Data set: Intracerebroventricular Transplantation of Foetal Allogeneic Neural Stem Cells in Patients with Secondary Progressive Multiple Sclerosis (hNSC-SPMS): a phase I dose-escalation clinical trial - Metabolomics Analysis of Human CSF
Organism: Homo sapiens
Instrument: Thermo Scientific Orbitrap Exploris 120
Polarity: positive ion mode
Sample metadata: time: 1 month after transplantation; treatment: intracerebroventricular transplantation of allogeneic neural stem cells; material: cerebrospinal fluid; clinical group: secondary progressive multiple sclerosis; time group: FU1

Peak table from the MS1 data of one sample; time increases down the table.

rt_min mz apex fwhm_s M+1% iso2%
2.81 925.1956 4.3e4 2 - -
2.82 570.4579 1.1e5 1 - -
2.82 636.1307 8.2e4 3 - -
2.82 717.0788 6.9e4 1 - -
2.82 438.3790 4.5e5 1 - -
2.82 482.4053 3.9e5 3 - -
2.82 526.4314 2.8e5 1 29 -
2.82 540.1243 1.6e5 1 - -
2.82 505.0869 1.3e5 1 36 -
2.82 695.0967 7.4e4 3 42 -
2.82 725.1442 6.3e4 3 - -
2.82 841.1820 6.1e4 3 - -
2.83 785.1465 4.1e5 2 69 50
2.83 716.2296 2.4e5 3 - -
2.83 321.3152 2.2e5 2 19 -
2.83 675.6763 1.7e5 3 56 -
2.83 713.1074 1.1e5 1 73 54
2.83 718.2271 1.0e5 2 - -
2.83 624.8474 8.9e4 2 - -
2.83 451.3395 8.7e4 1 - -
2.83 553.3902 7.5e4 2 40 -
2.83 709.1483 7.4e4 1 42 34
2.83 781.1890 6.9e4 3 - -
2.83 724.1838 6.7e4 2 - -
2.83 839.1763 6.5e4 2 - -
2.83 948.8142 4.5e4 2 - -
2.83 360.3239 3.1e5 2 36 -
2.83 140.0683 2.8e5 4 - -
2.83 239.2369 1.3e5 2 - -
2.83 234.1319 9.5e4 2 - -
2.83 489.3669 9.5e4 3 - -
2.83 437.1936 8.4e4 2 - -
2.83 697.6591 6.3e4 2 - -
2.84 353.2664 1.3e5 2 33 -
2.84 425.2875 4.8e5 1 24 -
2.84 906.0808 1.4e5 2 - -
2.84 907.0786 1.3e5 2 - -
2.84 840.1813 9.5e4 3 - -
2.84 67.0416 6.5e4 5 - -
2.84 304.8943 4.3e4 3 - -
2.84 721.1853 3.6e5 3 59 42
2.84 876.2680 2.4e5 1 67 -
2.84 635.1300 1.9e5 3 - -
2.84 717.2302 1.8e5 2 - -
2.84 862.2037 1.5e5 2 - -
2.84 483.4089 9.8e4 2 - -
2.84 769.1181 8.1e4 2 - -
2.84 842.1790 5.1e4 2 - -
2.84 783.1865 4.9e4 1 - -
2.84 799.1831 4.9e4 2 - -
2.85 80.0495 4.9e5 2 - -
2.85 247.1665 3.3e5 4 - -
2.85 878.2848 3.3e5 2 81 58
2.85 110.0202 3.2e5 5 - -
2.85 118.0864 2.2e5 4 - -
2.85 873.1795 1.8e5 3 58 26
2.85 727.1228 1.7e5 2 60 -
2.85 350.3268 1.1e5 1 - -
2.85 768.1179 9.3e4 2 - -
2.85 652.1262 6.9e4 1 - -
2.85 820.2117 6.3e4 2 - -
2.85 879.1878 4.7e5 4 - -
2.85 394.3528 3.0e5 3 - -
2.85 124.0871 1.0e5 1 - -
2.85 336.1298 9.5e4 1 - -
2.85 141.1023 6.0e4 1 - -
2.86 301.0584 1.2e5 1 - -
2.86 308.0256 3.7e5 3 - -
2.86 80.0369 3.1e5 4 - -
2.87 322.0778 6.8e5 2 - -
2.87 73.0465 4.6e5 2 - -
2.87 608.8771 3.3e5 15 - -
2.87 168.0549 2.8e5 2 - -
2.87 389.1119 2.5e5 3 - -
2.87 139.9076 2.3e5 1 - -
2.87 264.0902 2.1e5 2 - -
2.88 447.1170 6.2e5 3 - -
2.88 541.1436 5.7e5 2 30 -
2.88 543.1030 5.1e5 2 - -
2.88 617.0911 4.3e5 2 - -
2.88 429.0887 3.6e5 2 - -
2.88 298.0819 3.6e5 2 - -
2.88 568.1912 3.2e5 2 - -
2.88 147.0644 2.9e5 2 - -
2.88 282.0511 2.7e5 2 - -
2.88 147.0663 2.6e5 2 - -
2.88 281.0461 2.6e5 2 - -
2.88 249.0585 2.2e5 2 - -
2.88 300.0611 1.6e5 3 - -
2.88 111.0203 1.5e5 3 - -
2.88 871.1814 3.1e5 5 79 -
2.88 283.0489 2.4e5 2 - -
2.88 315.0929 4.3e5 3 - -
2.88 880.1881 3.0e5 3 - -
2.89 709.1491 5.7e5 1 - -
2.89 540.1246 4.9e5 1 - -
2.89 80.0495 4.1e5 2 - -
2.89 711.1277 3.4e5 1 - -
2.89 102.1279 3.4e5 4 - -
2.89 480.1570 2.4e5 1 - -
2.89 861.2028 5.3e5 2 - -
2.89 838.8386 2.6e5 6 - -
2.89 878.2832 2.5e5 1 - -
2.89 721.1854 1.6e5 1 - -
2.90 451.3396 3.6e5 1 - -
2.90 140.0682 3.0e5 2 - -
2.90 727.1224 2.9e5 1 - -
2.90 492.4028 1.1e5 1 - -
2.90 420.8851 1.7e5 9 - -
2.90 67.0416 7.4e4 2 - -
2.90 820.2115 5.6e4 1 - -
2.90 82.0526 5.4e4 1 - -
2.91 234.1319 1.7e5 2 - -
2.91 692.8350 7.2e4 8 - -
2.91 188.0004 5.0e4 2 - -
2.91 113.0711 6.5e5 1 - -
2.91 566.8888 6.4e5 9 - -
2.91 683.5436 5.7e5 1 39 8
2.91 421.2538 4.8e5 1 22 -
2.91 634.8763 4.4e5 9 - -
2.91 770.8515 2.6e5 6 - -
2.91 770.4373 1.2e5 2 51 -
2.91 624.8476 7.6e4 4 - -
2.91 489.2414 6.7e4 1 - -
2.91 82.0482 6.1e4 1 - -
2.91 974.8136 4.9e4 3 - -
2.92 358.2438 2.1e5 2 54 -
2.92 239.2370 1.8e5 2 - -
2.92 488.8727 1.2e5 8 - -
2.92 906.8265 1.1e5 3 - -
2.92 760.8226 5.6e4 8 - -
2.92 254.6452 5.4e4 2 - -
2.92 523.3828 5.0e4 1 59 -
2.92 872.8327 4.8e4 1 - -
2.92 702.8642 3.8e5 10 16 5
2.92 736.8577 5.9e4 2 - -
2.92 378.7570 5.3e4 2 - -
2.92 234.6336 4.6e4 2 - -
2.92 80.9479 4.4e4 2 - -
2.93 447.0997 1.4e5 2 31 23
2.93 668.8699 5.1e4 2 - -
2.93 651.1251 1.0e5 1 44 35
2.93 789.1226 4.9e4 2 - -
2.93 785.1468 7.6e5 1 65 43
2.93 83.0605 5.1e5 1 - -
2.93 113.0711 5.0e5 1 - -
2.93 124.0870 4.8e5 1 - -
2.93 669.1563 3.5e5 1 46 39
2.93 727.1228 3.4e5 2 60 51
2.93 635.1299 3.2e5 2 56 26
2.93 355.2819 2.5e5 2 18 -
2.93 917.1529 2.2e5 3 89 67
2.93 635.1486 1.0e5 7 - -
2.93 780.1914 7.5e4 1 - -
2.93 489.1064 4.8e4 8 - -
2.94 732.2250 3.0e5 1 46 34
2.94 731.1312 1.9e5 1 50 39
2.94 781.1883 1.6e5 4 70 -
2.94 877.1892 1.1e5 2 72 64
2.94 150.1277 7.6e4 4 - -
2.94 357.0669 5.8e4 5 - -
2.94 630.1748 5.0e4 2 42 -
2.94 141.9586 4.7e4 7 - -
2.94 905.0803 4.5e4 2 78 -
2.94 103.9555 2.4e5 1 - -
2.94 488.1091 1.3e5 15 - -
2.94 878.2842 1.3e5 2 81 58
2.94 627.1195 9.8e4 5 57 -
2.94 581.1140 5.6e4 5 - -
2.94 412.0935 5.4e4 9 - -
2.94 248.1699 4.5e4 7 - -
2.95 121.9663 4.5e5 7 - -
2.95 123.9645 3.1e5 4 - -
2.95 582.2076 3.0e5 4 55 34
2.95 871.1809 1.6e5 4 78 62
2.95 912.1976 1.4e5 4 83 73
2.95 217.1046 8.2e4 22 - -
2.95 777.2327 8.2e4 2 50 -
2.95 776.2326 7.9e4 2 - -
2.95 876.2677 6.5e4 1 72 -
2.95 482.1535 6.1e4 6 - -
2.95 480.1573 2.4e5 7 - -
2.95 118.0864 2.0e5 21 - -
2.95 218.9197 9.0e4 9 - -
2.95 783.1871 7.9e4 4 52 -
2.95 228.9557 6.9e4 9 - -
2.95 100.1123 6.2e4 22 - -
2.95 413.0906 5.3e4 5 - -
2.96 80.0496 6.8e5 22 - -
2.96 113.0711 5.6e5 1 - -
2.96 105.9537 1.2e5 7 - -
2.96 145.9792 7.8e4 7 - -
2.96 213.1418 6.7e4 22 - -
2.96 840.1579 1.7e5 2 71 63
2.96 575.1057 1.6e5 6 45 -
2.96 797.2038 7.6e4 5 51 -
2.96 147.9774 4.9e4 7 - -
2.97 794.2068 1.7e5 4 - -
2.97 116.1435 5.7e4 14 - -
2.97 619.0986 6.5e5 1 43 28
2.97 124.0870 4.8e5 4 7 -
2.97 799.1623 3.8e5 3 67 53
2.97 614.1431 3.4e5 1 50 31
2.97 123.0793 2.1e5 4 - -
2.97 795.2052 1.9e5 5 - -
2.97 597.1168 8.1e4 2 58 -
2.97 790.2485 6.3e4 6 - -
2.97 687.1667 1.4e5 2 55 39
2.97 584.4739 7.0e4 2 30 -
2.97 577.1025 5.1e4 5 - -
2.98 589.4290 9.7e4 4 34 -
2.98 105.0425 5.2e4 24 - -
2.98 88.1122 9.5e4 15 - -
2.98 791.2491 4.8e4 6 - -
2.99 429.0887 2.8e5 2 36 27
2.99 447.0995 2.3e5 2 26 23
2.99 545.4028 2.2e5 4 - -
2.99 540.4475 1.4e5 2 28 -
2.99 357.0492 6.0e4 1 - -
2.99 83.0605 5.1e5 1 - -
2.99 101.0712 1.6e5 2 - -
2.99 731.1309 1.1e5 2 - -
2.99 732.1316 9.2e4 2 55 -
2.99 125.0711 5.9e4 4 - -
2.99 107.0606 4.7e4 3 - -
3.00 725.1227 1.8e5 2 63 52
3.00 481.1569 7.4e4 7 - -
3.00 540.8897 3.1e5 7 10 -
3.00 87.0918 2.4e5 2 - -
3.00 111.0919 1.3e5 2 - -
3.00 163.0978 9.4e4 7 - -
3.00 184.9855 6.4e4 7 - -
3.00 70.0650 4.6e4 3 - -
3.00 636.1487 4.4e4 5 - -
3.01 145.9855 5.1e5 17 - -
3.01 501.3765 4.4e5 4 29 6
3.01 102.1279 3.6e5 19 - -
3.01 472.9021 2.4e5 7 - -
3.01 147.9837 2.3e5 15 - -
3.01 496.4211 1.6e5 2 23 -
3.01 130.1591 1.6e5 26 - -
3.01 256.2635 8.3e4 1 - -
3.01 88.0758 8.3e4 7 - -
3.01 630.1932 5.9e4 6 - -
3.01 354.8946 4.3e4 3 - -
3.01 294.9390 7.2e5 9 - -
3.01 707.1696 5.5e5 7 59 -
3.01 797.1829 3.2e5 2 71 50
3.01 247.1666 3.1e5 7 - -
3.01 608.8772 3.0e5 7 15 -
3.01 216.9227 2.8e5 9 - -
3.01 702.2141 2.7e5 7 55 38
3.01 775.1568 1.7e5 3 66 44
3.01 174.1277 1.5e5 22 - -
3.01 452.3948 1.5e5 2 33 -
3.01 352.8976 1.4e5 9 - -
3.01 270.9777 1.3e5 8 - -
3.01 792.2273 1.1e5 2 71 48
3.01 158.0964 1.0e5 7 - -
3.01 744.8525 9.1e4 7 - -
3.01 329.1596 7.5e4 9 - -
3.01 261.1309 6.9e4 22 - -
3.01 573.1478 6.9e4 1 - -
3.01 165.1135 6.7e4 2 - -
3.01 171.1492 6.6e4 21 - -
3.01 474.9401 5.5e4 7 - -
3.01 406.9526 5.3e4 4 - -
3.02 619.0985 4.0e5 2 44 27
3.02 685.1873 1.2e5 4 62 46
3.02 614.1429 1.0e5 2 - -
3.02 100.0759 6.1e4 22 - -
3.02 546.4062 5.3e4 4 - -
3.02 710.1681 6.9e4 2 - -
3.02 245.2264 4.7e4 1 - -
3.02 408.3684 2.1e5 2 18 -
3.02 391.3420 5.0e4 2 - -
3.03 103.9556 1.9e5 3 - -
3.03 455.3345 1.6e5 2 29 -
3.03 364.3422 1.2e5 1 - -
3.03 695.0968 1.0e5 3 47 40
3.04 369.2976 6.7e5 2 - -
3.04 83.0605 2.7e5 1 - -
3.05 657.1119 7.6e5 2 52 34
3.05 114.0735 7.3e5 2 5 -
3.05 725.0994 4.3e5 2 55 40
3.05 639.1016 1.6e5 2 42 32
3.05 613.1479 1.2e5 2 - -
3.05 861.0738 1.1e5 2 57 46
3.05 618.1533 9.1e4 2 55 37
3.05 475.0035 8.1e4 2 33 31
3.05 325.2714 6.1e4 5 - -
3.05 929.0618 6.1e4 2 54 41
3.05 793.0865 5.6e4 1 46 -
3.05 375.0635 4.5e4 2 - -
3.05 523.0976 6.0e5 1 35 23
3.05 845.1133 2.2e5 3 71 52
3.05 579.1061 1.5e5 4 57 30
3.05 563.0745 9.8e4 2 47 29
3.05 567.0613 7.6e4 2 37 -
3.05 546.1139 7.5e4 2 45 -
3.05 179.0927 6.9e4 5 - -
3.05 507.0662 6.1e4 1 27 -
3.06 711.1282 4.2e5 2 54 38
3.06 840.1579 1.6e5 3 76 68
3.06 764.1600 1.5e5 2 61 51
3.06 706.1726 1.4e5 2 - -
3.06 573.1472 9.4e4 2 46 34
3.06 729.1230 5.3e4 1 66 43
3.06 769.1150 9.7e4 2 65 54
3.06 568.1920 4.6e4 2 - -
3.06 107.0606 4.6e4 3 - -
3.06 671.2213 4.4e4 1 - -
3.06 644.1903 7.6e5 1 48 35
3.06 799.1625 5.8e5 3 67 49
3.06 745.1546 2.9e5 3 67 49
3.06 794.2071 2.8e5 2 66 47
3.06 727.1434 8.8e4 3 69 44
3.06 762.1811 7.3e4 2 - -
3.06 672.2215 5.1e4 1 - -
3.07 835.1238 1.1e5 2 75 48
3.07 665.1199 4.5e4 1 - -
3.07 905.0804 5.1e4 2 85 58
3.07 545.4029 4.5e4 2 - -
3.08 783.1674 4.6e5 3 62 50
3.08 83.0605 1.9e5 1 - -
3.08 778.2119 1.1e5 3 71 46
3.08 743.1752 5.0e4 4 65 43
3.08 370.3009 1.4e5 4 - -
3.08 141.1023 6.5e4 11 - -
3.08 763.1811 5.0e4 3 77 44
3.08 653.1248 4.3e4 4 - -
3.09 614.1431 2.6e5 2 53 37
3.09 472.9021 2.4e5 11 - -
3.09 501.3766 8.8e4 2 31 -
3.09 695.0967 1.6e5 2 57 42
3.10 540.8897 3.1e5 11 11 -
3.10 575.1057 7.5e4 9 - -
3.10 387.1327 3.8e5 1 21 14
3.10 83.0605 3.2e5 1 - -
3.10 369.1220 1.1e5 2 - -
3.10 101.0711 1.0e5 1 - -
3.10 906.8266 7.7e4 5 - -
3.10 125.0711 5.8e4 3 - -
3.10 624.8477 5.3e4 11 - -
3.11 163.0978 1.4e5 2 - -
3.11 179.0927 4.7e4 2 - -
3.11 515.1025 2.7e5 2 37 30
3.11 89.5068 1.4e5 11 - -
3.11 498.1663 1.1e5 1 - -
3.11 237.0801 1.1e5 2 - -
3.11 597.1167 9.2e4 2 42 29
3.11 228.1958 5.1e4 2 - -
3.11 422.8821 5.0e4 6 - -
3.11 110.5218 4.6e4 5 - -
3.11 845.1134 5.8e5 1 64 53
3.11 840.1579 3.1e5 2 76 60
3.11 608.8773 2.8e5 11 - -
3.11 503.1224 2.3e5 1 34 -
3.11 98.5122 1.8e5 22 - -
3.11 522.2045 1.1e5 2 46 -
3.11 567.1158 9.6e4 1 49 -
3.11 556.8602 8.1e4 11 - -
3.11 226.1802 8.0e4 2 - -
3.11 376.3186 7.3e4 1 - -
3.11 692.8350 7.3e4 11 - -
3.11 449.1135 6.2e4 2 - -
3.11 474.9402 5.8e4 11 - -
3.11 868.1894 5.5e4 2 84 59
3.11 677.1763 5.2e4 2 - -
3.11 805.1214 4.4e4 1 55 60
3.12 83.0605 6.9e5 1 - -
3.12 87.0918 3.0e5 1 - -
3.12 429.0888 2.7e5 2 27 19
3.12 128.1183 2.0e5 4 - -
3.12 408.3085 2.0e5 1 24 -
3.12 69.0447 1.4e5 19 - -
3.12 111.0918 1.2e5 1 - -
3.12 95.0605 9.7e4 2 - -
3.12 170.0964 9.6e4 22 - -
3.12 82.0526 6.4e4 1 - -
3.12 760.8224 4.9e4 5 - -
3.12 166.0976 4.8e4 2 - -
3.12 84.0809 4.7e4 3 - -
3.12 447.0997 4.6e5 2 26 20
3.12 103.9555 2.4e5 8 - -
3.12 537.0692 6.8e4 2 - -
3.13 469.0813 1.3e5 1 42 19
3.13 182.9851 1.1e5 23 - -
3.13 703.4552 6.0e4 4 - -
3.13 216.9227 2.5e5 14 - -
3.13 154.9902 8.4e4 22 - -
3.13 710.1681 8.3e4 10 46 -
3.13 523.3219 6.4e4 2 - -
3.14 110.0202 4.5e5 23 - -
3.14 369.2976 1.7e5 2 - -
3.14 135.0030 1.3e5 12 - -
3.15 859.1647 2.9e5 1 75 57
3.15 703.2145 1.3e5 3 - -
3.15 857.1851 5.7e4 7 63 -
3.15 854.2090 5.6e4 2 - -
